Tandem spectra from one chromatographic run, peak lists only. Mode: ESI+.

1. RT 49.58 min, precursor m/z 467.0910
129.9876/0.74
142.9317/0.33
149.0409/0.37
158.9652/1.00
170.0542/0.35
226.9497/0.39
227.1364/0.37
260.1633/0.61
362.0254/0.33
378.8799/0.33
399.1939/0.53
465.3623/0.37

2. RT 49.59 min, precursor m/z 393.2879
120.9819/0.35
149.0209/0.53
150.0233/0.33
263.3158/0.35
281.1723/1.00
282.1722/0.38
378.1449/0.35
391.1912/0.55

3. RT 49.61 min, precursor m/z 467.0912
90.9771/0.85
129.9850/1.00
185.1092/0.49
226.9476/0.54
260.1647/0.54
261.9430/0.49
265.9617/0.49
344.0040/0.36
361.0266/0.46
384.3606/0.49
423.3333/0.56
465.2319/0.59
465.3688/0.72

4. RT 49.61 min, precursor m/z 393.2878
103.9880/0.56
116.0531/0.47
149.0223/1.00
175.0138/0.42
226.9446/0.49
255.0611/0.42
281.1710/1.00
282.1721/0.47
391.1930/0.40

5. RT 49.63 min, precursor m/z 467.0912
120.9734/0.89
129.9855/0.71
142.0253/0.68
159.9664/0.68
195.0075/0.68
196.0028/0.68
226.9479/0.61
243.2104/0.89
261.1589/0.75
299.2856/0.68
315.1560/0.82
321.1320/0.68
329.1633/0.68
333.1799/0.71
342.2823/0.82
343.0167/0.64
428.2825/0.71
465.2344/1.00

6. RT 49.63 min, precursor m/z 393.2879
149.0315/0.86
168.0379/0.39
249.8729/0.37
281.1727/1.00
391.1902/0.39

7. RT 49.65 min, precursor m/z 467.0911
97.0790/0.88
129.9883/0.84
149.0444/0.84
151.0530/0.76
158.9648/0.88
195.0047/0.88
197.9698/0.68
291.2019/0.80
329.1750/0.72
361.0304/0.84
362.0269/1.00
363.0180/0.72
399.1815/0.72
425.2919/0.84
461.6539/0.68

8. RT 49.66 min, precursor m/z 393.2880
149.0280/0.53
177.1619/0.59
184.0711/0.88
189.9372/0.59
196.1030/0.69
281.1736/1.00
391.1728/0.66

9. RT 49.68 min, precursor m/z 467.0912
129.9903/1.00
158.9670/0.88
184.0721/0.85
197.9757/0.77
226.9463/0.88
343.0218/0.81
360.7453/0.92
361.0307/0.65
362.0300/0.62
363.0224/0.81
399.1839/0.88
439.2563/0.73

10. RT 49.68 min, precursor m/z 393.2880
178.9874/0.56
190.0440/0.61
281.1692/0.69
391.1915/0.56
391.2488/0.53
393.2908/1.00

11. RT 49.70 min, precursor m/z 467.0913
129.9874/0.49
158.9643/1.00
193.1181/0.57
197.9775/0.66
208.0295/0.54
226.9568/0.57
270.3185/0.63
329.1594/0.54
343.0094/0.46
357.1588/0.63
399.1720/0.51
464.8051/0.63
465.2682/0.77

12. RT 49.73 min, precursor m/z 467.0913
123.0620/0.86
129.9905/0.91
139.0715/0.91
158.9643/1.00
167.9913/0.95
214.1830/0.86
362.0201/0.68

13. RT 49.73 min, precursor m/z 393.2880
149.0238/0.74
234.1060/0.39
241.0474/0.35
264.2752/0.35
281.1736/1.00
373.2620/0.39
391.2920/0.39

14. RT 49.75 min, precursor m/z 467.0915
129.9884/1.00
197.9701/0.46
214.1888/0.40
226.9480/0.31
343.0070/0.40
357.1512/0.54
399.1845/0.40

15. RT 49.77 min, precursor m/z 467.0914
129.9865/0.44
130.0359/0.54
151.0432/0.44
158.9651/1.00
214.1831/0.44
226.9522/0.26
329.1763/0.76
384.3846/0.42
427.2237/0.40
427.2970/0.32
465.2301/0.32

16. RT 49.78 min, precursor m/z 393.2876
149.0229/0.74
217.0562/0.83
264.2624/0.83
281.1597/0.83
323.1947/1.00
379.3256/0.87
391.1922/1.00

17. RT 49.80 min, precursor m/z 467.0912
129.9873/1.00
151.0459/0.38
158.9649/0.91
225.0411/0.42
226.0684/0.36
226.9576/0.43
275.1626/0.40
330.1672/0.45
343.0102/0.38
391.8003/0.40
393.2027/0.36
465.2392/0.34
465.3792/0.42

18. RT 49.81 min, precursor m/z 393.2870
149.0239/0.61
223.0233/1.00
261.1783/1.00
349.2051/0.83
391.1619/0.70
391.3399/0.83

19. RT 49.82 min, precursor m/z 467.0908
90.9774/0.59
129.9875/0.50
158.9621/1.00
343.0351/0.59
357.0770/0.56
357.1527/0.56
361.0345/0.56
399.1813/0.50
424.2271/0.56

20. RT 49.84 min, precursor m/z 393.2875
142.9445/0.54
149.0243/1.00
253.1243/0.51
281.1701/0.46
317.1398/0.59
391.1914/0.41

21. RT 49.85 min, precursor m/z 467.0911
90.9753/0.54
129.9888/0.74
149.0484/0.57
158.9642/1.00
197.9786/0.57
226.9558/0.80
298.2714/0.74
311.3023/0.54
329.1712/0.63
400.2040/0.74

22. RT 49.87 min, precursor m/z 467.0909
129.9875/1.00
148.0644/0.42
158.9633/0.27
216.9244/0.44
226.9505/0.46
329.1632/0.40
329.2410/0.33
344.0207/0.40
359.0178/0.44
428.2977/0.40
465.2390/0.29

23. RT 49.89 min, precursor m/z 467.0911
129.9880/1.00
148.1033/0.37
158.9647/0.81
184.0696/0.42
197.9704/0.37
209.0377/0.39
226.9544/0.89
228.0399/0.35
329.2393/0.33
465.2506/0.33

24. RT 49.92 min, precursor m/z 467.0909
123.9416/0.35
129.9898/0.61
130.9877/0.35
158.9654/1.00
197.9870/0.37
226.9509/0.54
329.1643/0.46
355.1439/0.44
357.1483/0.33
362.0381/0.35
464.3174/0.24

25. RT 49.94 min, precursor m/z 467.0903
129.9884/0.92
158.9651/0.90
226.9507/1.00
237.1060/0.51
399.1810/0.49
465.2160/0.41

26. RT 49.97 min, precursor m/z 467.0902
129.9899/0.59
142.9464/0.43
158.9646/0.75
226.9522/1.00
329.1750/0.50
346.0010/0.50
357.1371/0.50
427.2961/0.43
464.9349/0.43
465.2289/0.32

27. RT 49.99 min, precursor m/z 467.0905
129.9896/0.68
158.9647/0.64
226.9493/1.00
329.1742/0.61
356.2429/0.64
452.1989/0.64

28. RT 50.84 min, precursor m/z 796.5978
86.0944/0.04
146.9817/0.16
166.1280/0.05
184.0731/1.00
192.0804/0.05
213.1075/0.04
215.1676/0.04
222.0113/0.06
226.9506/0.06
227.2034/0.05
234.1877/0.05
249.9228/0.04
260.8854/0.04
266.2570/0.05
275.1916/0.04
283.0177/0.04
286.9923/0.04
294.9367/0.05
309.2250/0.04
318.8976/0.04
424.0497/0.04
427.2783/0.04
430.9070/0.04
440.2775/0.04
445.2691/0.04
460.3443/0.04
465.3408/0.04
535.3980/0.04
537.4404/0.04
540.3211/0.05
735.5361/0.05
736.5414/0.09
737.5396/0.14
738.5419/0.05
739.5541/0.07
794.6053/0.10

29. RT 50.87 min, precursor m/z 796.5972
104.1058/0.06
133.0852/0.06
146.9828/0.10
164.0078/0.07
184.0731/1.00
185.0797/0.06
197.0871/0.07
204.0764/0.06
207.1300/0.06
222.0139/0.06
226.9559/0.09
227.2056/0.05
233.1575/0.10
256.0872/0.05
273.1933/0.06
283.0182/0.10
285.0623/0.07
303.3028/0.08
306.8920/0.10
311.2918/0.07
347.0959/0.06
385.1685/0.06
455.8633/0.06
482.3991/0.05
523.4587/0.06
533.3833/0.06
535.3950/0.08
592.5712/0.06
609.5107/0.05
613.5564/0.06
715.1527/0.06
735.5243/0.07
736.5423/0.05
737.5445/0.21
738.5399/0.10
794.6018/0.17

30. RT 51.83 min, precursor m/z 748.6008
104.1098/0.06
106.0523/0.05
124.9975/0.05
158.9593/0.06
184.0735/1.00
185.0784/0.19
186.0765/0.06
204.0868/0.07
245.1335/0.06
266.2549/0.07
283.0230/0.10
289.2911/0.09
340.2920/0.06
341.2968/0.05
345.1205/0.05
361.2736/0.06
420.0508/0.06
445.2820/0.05
487.3406/0.07
489.3542/0.04
492.4872/0.05
575.4895/0.05
607.5577/0.04

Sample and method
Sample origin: Pseudomonas aeruginosa
Acquired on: maXis
Preparation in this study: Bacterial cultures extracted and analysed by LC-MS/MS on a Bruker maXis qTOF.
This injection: strain: PAO1; genotype: wild type
Title: Paeruginosa PAO1 - PhzF2 metabolomics
